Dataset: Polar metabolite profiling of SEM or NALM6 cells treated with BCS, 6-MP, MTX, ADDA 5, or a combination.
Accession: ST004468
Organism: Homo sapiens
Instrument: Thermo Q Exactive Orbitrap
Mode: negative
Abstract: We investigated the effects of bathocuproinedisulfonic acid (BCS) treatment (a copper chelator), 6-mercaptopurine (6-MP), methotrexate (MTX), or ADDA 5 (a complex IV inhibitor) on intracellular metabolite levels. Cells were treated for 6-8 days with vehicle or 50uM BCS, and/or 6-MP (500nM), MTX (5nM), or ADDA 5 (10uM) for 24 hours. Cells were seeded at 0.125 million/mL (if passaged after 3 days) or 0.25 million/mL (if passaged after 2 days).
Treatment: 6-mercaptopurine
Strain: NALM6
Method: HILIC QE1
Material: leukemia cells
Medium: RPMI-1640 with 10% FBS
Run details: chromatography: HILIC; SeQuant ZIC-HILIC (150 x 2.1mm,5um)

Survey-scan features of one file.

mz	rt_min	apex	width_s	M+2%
84.009	2.80	8.5e5	14	-
184.062	2.80	8.2e5	16	-
192.031	2.80	8.1e5	10	-
129.056	2.80	6.8e5	19	-
91.030	2.80	6.3e5	16	-
197.057	2.80	6.3e5	14	-
233.972	2.80	6.2e5	3	-
244.946	2.80	6.2e5	3	-
76.970	2.80	6.2e5	18	-
176.039	2.80	6.1e5	13	-
396.034	2.80	6.1e5	3	-
95.980	2.80	5.6e5	14	-
206.094	2.80	5.6e5	13	-
199.025	2.80	5.5e5	8	-
462.900	2.80	5.4e5	3	-
246.975	2.80	5.4e5	4	-
416.057	2.80	5.3e5	4	-
106.041	2.83	1.8e6	19	-
135.030	2.86	1.5e6	43	-
172.958	2.86	9.9e5	21	-
99.020	2.86	6.2e5	42	-
229.959	2.88	7.6e6	3	-
289.954	2.88	6.2e6	3	-
382.948	2.88	5.6e6	3	15
152.972	2.88	5.5e6	13	-
151.964	2.88	4.1e6	13	-
291.957	2.88	3.8e6	3	-
350.976	2.88	3.5e6	3	-
155.967	2.88	3.3e6	6	-
80.965	2.88	3.1e6	19	-
321.985	2.88	2.7e6	3	-
138.968	2.88	2.6e6	6	-
255.063	2.88	2.4e6	3	-
154.015	2.88	2.4e6	29	-
96.960	2.88	2.2e6	18	-
108.975	2.88	2.1e6	11	-
144.959	2.88	2.0e6	6	-
340.014	2.88	2.0e6	3	-
260.923	2.88	2.0e6	11	-
177.997	2.88	1.9e6	11	-
229.977	2.88	1.8e6	3	-
261.959	2.88	1.8e6	3	-
392.987	2.88	1.7e6	3	-
92.014	2.88	1.6e6	11	-
170.010	2.88	1.6e6	10	-
168.966	2.88	1.6e6	11	-
443.095	2.88	1.5e6	3	-
153.992	2.88	1.5e6	8	-
430.928	2.88	1.4e6	4	-
283.265	2.88	1.3e6	3	-
123.986	2.88	1.3e6	6	-
261.967	2.88	1.3e6	3	-
84.975	2.88	1.2e6	8	-
199.948	2.88	1.2e6	6	-
111.986	2.88	1.2e6	11	-
216.933	2.88	1.1e6	10	-
126.986	2.88	1.1e6	11	-
212.965	2.88	1.1e6	13	-
127.972	2.88	1.0e6	8	-
152.047	2.88	1.0e6	13	-
143.967	2.88	1.0e6	11	-
116.964	2.88	1.0e6	8	-
187.948	2.88	9.8e5	5	-
169.988	2.88	9.6e5	8	-
156.966	2.88	9.6e5	8	-
266.013	2.88	9.5e5	4	-
302.967	2.88	9.4e5	4	-
135.971	2.88	9.4e5	6	-
370.036	2.88	9.1e5	3	-
125.036	2.88	8.9e5	21	-
183.041	2.88	8.8e5	6	-
198.986	2.88	8.7e5	11	-
140.989	2.88	8.7e5	8	-
127.004	2.88	8.5e5	19	-
137.978	2.88	8.4e5	8	-
200.986	2.88	8.4e5	10	-
101.025	2.88	8.2e5	18	-
124.012	2.88	7.8e5	11	-
233.972	2.88	7.3e5	5	-
172.954	2.88	7.0e5	11	-
125.012	2.88	6.8e5	13	-
414.920	2.88	6.6e5	4	-
86.025	2.88	6.5e5	18	-
139.964	2.88	6.5e5	6	-
117.019	2.88	6.5e5	22	-
358.022	2.88	6.4e5	4	-
278.013	2.88	6.3e5	4	-
143.958	2.88	6.2e5	11	-
301.996	2.88	6.2e5	3	-
338.100	2.88	6.1e5	4	-
152.055	2.88	6.0e5	14	-
171.962	2.88	5.8e5	6	-
185.961	2.88	5.8e5	11	-
105.022	2.88	5.7e5	10	-
354.053	2.88	5.6e5	4	-
448.920	2.88	5.4e5	4	-
246.975	2.88	5.4e5	4	-
225.052	2.88	5.4e5	5	-
125.002	2.88	5.3e5	10	-
181.026	2.91	7.0e5	32	-
98.025	2.94	1.0e6	67	-
460.905	2.98	5.1e6	6	-
426.968	2.98	1.7e6	6	-
426.961	2.98	1.1e6	5	-
426.914	2.98	6.9e5	5	-
394.932	2.98	5.9e5	3	-
414.920	3.01	6.5e5	6	-
276.988	3.02	8.1e6	3	-
231.990	3.02	8.0e6	4	-
153.007	3.02	7.6e6	6	-
261.981	3.02	7.1e6	3	-
291.957	3.02	6.9e6	4	-
290.980	3.02	6.4e6	4	-
321.986	3.02	5.8e6	4	-
242.982	3.02	5.3e6	4	-
255.063	3.02	4.5e6	4	-
340.014	3.02	3.3e6	5	-
410.961	3.02	2.9e6	3	-
261.959	3.02	2.8e6	3	-
380.057	3.02	2.7e6	5	-
261.966	3.02	2.3e6	5	-
301.011	3.02	2.1e6	5	-
128.964	3.02	2.0e6	6	-
302.967	3.02	1.9e6	5	-
87.009	3.02	1.9e6	18	-
430.927	3.02	1.8e6	6	-
237.052	3.02	1.7e6	4	-
287.998	3.02	1.6e6	6	-
199.991	3.02	1.6e6	6	-
333.044	3.02	1.6e6	6	-
441.080	3.02	1.4e6	6	-
364.062	3.02	1.3e6	8	-
246.975	3.02	1.3e6	4	-
139.051	3.02	1.2e6	13	-
170.980	3.02	1.2e6	5	-
416.948	3.02	1.2e6	6	-
231.955	3.02	1.2e6	5	-
277.944	3.02	1.2e6	5	-
231.051	3.02	1.1e6	5	-
370.036	3.02	1.0e6	7	-
490.954	3.02	1.0e6	13	-
234.970	3.02	9.9e5	5	-
443.095	3.02	9.9e5	6	-
267.063	3.02	9.4e5	5	-
247.968	3.02	9.4e5	5	-
233.972	3.02	9.0e5	5	-
232.964	3.02	8.9e5	6	-
78.986	3.02	8.4e5	11	-
247.978	3.02	8.3e5	5	-
169.008	3.02	8.1e5	5	-
226.010	3.02	7.9e5	5	-
310.003	3.02	7.6e5	6	-
293.953	3.02	7.5e5	8	-
225.052	3.02	7.5e5	5	-
224.998	3.02	7.3e5	3	-
266.013	3.02	6.9e5	6	-
335.947	3.02	6.7e5	8	-
240.997	3.02	6.0e5	5	-
409.083	3.02	6.0e5	6	-
371.110	3.02	5.8e5	6	-
321.002	3.02	5.6e5	5	-
262.989	3.10	1.9e6	10	-
476.956	3.12	6.9e5	6	-
289.954	3.12	8.1e6	8	-
290.980	3.12	5.7e6	11	-
291.957	3.12	4.8e6	11	-
255.063	3.12	3.9e6	11	-
492.934	3.12	3.8e6	12	-
429.936	3.12	3.2e6	10	-
256.975	3.12	2.0e6	4	-
233.977	3.12	2.0e6	14	-
416.947	3.12	1.8e6	7	-
436.046	3.12	1.6e6	10	-
364.992	3.12	1.4e6	14	-
241.974	3.12	1.4e6	4	-
277.962	3.12	1.3e6	4	-
287.998	3.12	1.3e6	6	-
353.975	3.12	1.3e6	6	-
237.052	3.12	1.3e6	4	-
263.972	3.12	1.2e6	3	-
303.007	3.12	9.0e5	3	-
291.949	3.12	8.8e5	6	-
231.955	3.12	8.6e5	4	-
261.949	3.12	7.0e5	4	-
380.987	3.12	6.5e5	3	-
515.950	3.12	6.4e5	3	-
335.017	3.18	4.0e6	4	-
277.944	3.18	2.6e6	5	-
302.967	3.18	1.5e6	11	-
91.728	3.18	1.3e6	8	-
258.091	3.18	1.3e6	6	-
232.965	3.18	1.2e6	8	-
255.234	3.18	1.2e6	5	-
200.998	3.18	1.1e6	13	-
417.951	3.18	7.4e5	5	-
244.973	3.20	8.2e6	8	-
201.992	3.20	7.8e6	6	-
230.982	3.20	7.5e6	7	-
185.969	3.20	7.4e6	5	-
301.012	3.20	7.2e6	5	-
